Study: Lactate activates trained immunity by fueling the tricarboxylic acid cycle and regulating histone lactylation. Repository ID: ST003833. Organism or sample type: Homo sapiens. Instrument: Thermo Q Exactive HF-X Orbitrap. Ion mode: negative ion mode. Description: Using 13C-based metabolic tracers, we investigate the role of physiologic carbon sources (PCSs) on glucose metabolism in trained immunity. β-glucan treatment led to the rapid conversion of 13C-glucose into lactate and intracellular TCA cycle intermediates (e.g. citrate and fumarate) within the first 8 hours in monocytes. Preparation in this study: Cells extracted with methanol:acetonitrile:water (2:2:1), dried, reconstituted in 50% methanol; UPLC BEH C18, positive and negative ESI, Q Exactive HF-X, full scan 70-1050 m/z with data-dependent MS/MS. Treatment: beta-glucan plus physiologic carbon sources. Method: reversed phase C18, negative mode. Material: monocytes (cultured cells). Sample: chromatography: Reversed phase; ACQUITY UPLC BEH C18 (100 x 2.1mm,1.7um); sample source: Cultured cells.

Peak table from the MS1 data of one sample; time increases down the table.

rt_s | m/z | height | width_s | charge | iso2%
765 | 836.588 | 2.0e5 | 13 | 1 | 17
765 | 780.525 | 1.9e4 | 20 | - | -
765 | 774.514 | 1.6e4 | 17 | - | -
765 | 647.426 | 1.6e4 | 6 | - | -
765 | 781.528 | 1.5e4 | 11 | - | -
765 | 759.529 | 1.3e4 | 30 | 1 | -
765 | 611.450 | 1.2e4 | 6 | - | -
765 | 239.060 | 9.4e3 | 18 | - | -
765 | 439.380 | 8.4e3 | 5 | - | -
766 | 657.455 | 1.9e4 | 6 | 1 | -
766 | 904.575 | 1.5e4 | 13 | 1 | -
766 | 159.103 | 9.7e3 | 117 | - | -
767 | 705.557 | 5.6e4 | 35 | 1 | 11
767 | 901.550 | 2.6e4 | 6 | 1 | 18
767 | 855.509 | 1.7e4 | 6 | 1 | -
767 | 815.490 | 1.7e4 | 8 | 1 | -
767 | 842.562 | 1.6e4 | 7 | 1 | -
767 | 151.062 | 1.3e4 | 21 | - | -
767 | 900.581 | 1.1e4 | 8 | 1 | -
767 | 143.072 | 1.0e4 | 54 | - | -
767 | 856.556 | 8.3e3 | 9 | - | -
767 | 237.109 | 8.1e3 | 5 | - | -
768 | 691.542 | 1.8e5 | 35 | 1 | 10
768 | 880.614 | 1.1e5 | 7 | 1 | 15
768 | 804.524 | 9.5e4 | 7 | 1 | -
768 | 866.562 | 7.6e4 | 7 | 1 | -
768 | 793.508 | 5.5e4 | 8 | 1 | 15
768 | 232.044 | 5.2e4 | 102 | 1 | -
768 | 738.512 | 4.6e4 | 9 | 1 | 13
768 | 840.583 | 2.8e4 | 6 | 1 | -
768 | 83.058 | 2.4e4 | 7 | - | -
768 | 750.551 | 2.0e4 | 8 | 1 | -
768 | 800.492 | 1.5e4 | 5 | 1 | -
768 | 393.295 | 1.2e4 | 39 | - | -
768 | 862.567 | 1.2e4 | 8 | - | -
768 | 187.942 | 9.8e3 | 30 | - | -
768 | 330.016 | 9.8e3 | 20 | - | -
768 | 361.164 | 8.2e3 | 11 | - | -
768 | 698.517 | 2.3e4 | 6 | 1 | -
768 | 608.361 | 2.0e4 | 7 | 2 | -
